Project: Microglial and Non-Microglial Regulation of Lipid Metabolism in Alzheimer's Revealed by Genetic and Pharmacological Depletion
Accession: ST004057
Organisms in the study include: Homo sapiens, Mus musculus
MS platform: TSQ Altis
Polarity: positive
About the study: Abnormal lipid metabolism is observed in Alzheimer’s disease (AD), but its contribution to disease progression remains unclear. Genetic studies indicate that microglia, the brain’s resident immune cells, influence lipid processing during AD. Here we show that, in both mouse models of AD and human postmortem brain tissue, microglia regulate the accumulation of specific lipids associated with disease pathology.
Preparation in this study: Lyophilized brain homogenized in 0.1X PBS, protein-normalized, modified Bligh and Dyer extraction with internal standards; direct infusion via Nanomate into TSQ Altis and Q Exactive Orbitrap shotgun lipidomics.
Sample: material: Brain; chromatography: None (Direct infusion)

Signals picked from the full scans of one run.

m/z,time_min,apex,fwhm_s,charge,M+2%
777.5,5.24,6.8e5,6,-,-
778.5,5.26,8.3e5,280,-,-
605.1,5.26,3.7e5,21,-,-
926.5,5.26,3.4e5,26,-,-
661.0,5.27,5.3e5,6,-,-
747.5,5.27,4.0e5,36,-,-
852.2,5.28,3.6e5,5,-,-
823.7,5.30,4.5e5,6,-,-
631.6,5.31,3.4e5,7,-,-
893.5,5.31,2.9e5,28,-,-
744.6,5.32,6.6e5,4,1,-
890.5,5.32,3.4e5,267,-,-
632.1,5.32,3.0e5,14,-,-
667.3,5.35,4.8e5,17,-,-
730.2,5.35,3.3e5,15,-,-
777.7,5.38,4.9e5,10,-,-
640.3,5.38,3.8e5,11,-,-
641.4,5.38,3.7e5,18,-,-
874.0,5.38,3.0e5,6,-,-
759.4,5.39,3.5e5,34,-,-
717.4,5.39,2.9e5,87,-,-
746.5,5.40,4.5e5,9,-,-
957.6,5.40,3.7e5,21,1,-
773.5,5.42,9.4e5,3,-,-
901.4,5.42,3.5e5,12,-,-
663.5,5.42,3.2e5,46,-,-
644.5,5.42,3.2e5,277,-,-
729.6,5.42,3.2e5,18,-,-
610.4,5.43,3.0e5,32,-,-
688.3,5.44,4.6e5,5,-,-
952.7,5.44,3.0e5,12,-,-
698.3,5.44,2.9e5,9,-,-
829.5,5.46,4.7e5,284,-,-
699.3,5.46,3.7e5,8,-,-
864.1,5.46,3.2e5,11,-,-
642.7,5.46,3.0e5,13,-,-
700.1,5.46,2.9e5,4,-,-
959.5,5.47,4.1e5,10,1,-
688.7,5.47,3.6e5,29,-,-
687.2,5.48,5.2e5,8,-,-
778.2,5.48,3.9e5,6,-,-
917.4,5.48,2.9e5,43,-,-
608.9,5.48,2.9e5,12,-,-
668.0,5.48,2.9e5,6,-,-
913.5,5.50,7.2e5,5,-,-
625.2,5.50,7.0e5,14,-,-
627.3,5.50,3.1e5,10,-,-
927.9,5.50,2.9e5,6,-,-
759.6,5.51,4.3e5,18,-,-
609.6,5.51,3.6e5,12,-,-
975.4,5.51,3.2e5,16,1,-
707.8,5.51,3.1e5,5,-,-
989.6,5.52,3.9e5,14,-,-
635.5,5.52,2.9e5,17,-,-
705.2,5.54,3.4e5,22,-,-
622.9,5.54,3.1e5,11,-,-
941.0,5.54,3.0e5,17,-,-
870.4,5.55,4.9e5,32,-,-
623.5,5.55,3.9e5,10,-,-
603.3,5.55,3.4e5,20,-,-
830.0,5.55,3.3e5,6,-,-
624.1,5.55,3.2e5,13,-,-
877.0,5.55,2.9e5,7,-,-
899.5,5.56,4.1e5,61,-,-
923.2,5.56,3.5e5,14,-,-
641.8,5.56,2.9e5,20,-,-
953.5,5.58,3.7e5,34,-,-
750.4,5.60,5.1e5,81,-,-
944.2,5.60,4.7e5,12,-,-
710.5,5.60,3.9e5,13,-,-
657.6,5.60,3.3e5,34,-,-
707.3,5.60,3.2e5,10,-,-
733.1,5.62,3.8e5,21,-,-
601.0,5.63,3.5e5,4,-,-
939.2,5.63,3.1e5,5,-,-
885.5,5.63,3.0e5,21,-,-
882.8,5.64,3.6e5,7,-,-
844.2,5.64,3.3e5,4,-,-
717.8,5.64,2.9e5,19,-,-
671.4,5.66,5.7e5,4,-,-
639.0,5.66,3.3e5,27,-,-
875.9,5.66,3.0e5,28,-,-
892.2,5.67,3.8e5,5,-,-
728.5,5.68,4.3e5,16,-,-
685.0,5.68,3.2e5,10,-,-
829.6,5.70,3.7e5,8,-,-
709.5,5.70,3.3e5,32,-,-
976.2,5.71,4.2e5,7,1,-
748.5,5.71,3.8e5,24,-,-
906.6,5.71,3.0e5,26,1,-
699.7,5.71,3.0e5,9,-,-
608.9,5.72,3.0e5,17,-,-
963.0,5.72,2.9e5,13,-,-
900.5,5.74,6.0e5,5,-,-
871.0,5.74,3.1e5,17,1,-
961.6,5.74,2.9e5,22,-,-
619.6,5.74,2.9e5,50,-,-
601.1,5.75,4.0e5,5,-,-
926.6,5.75,3.4e5,18,-,-
940.2,5.75,3.3e5,4,-,-
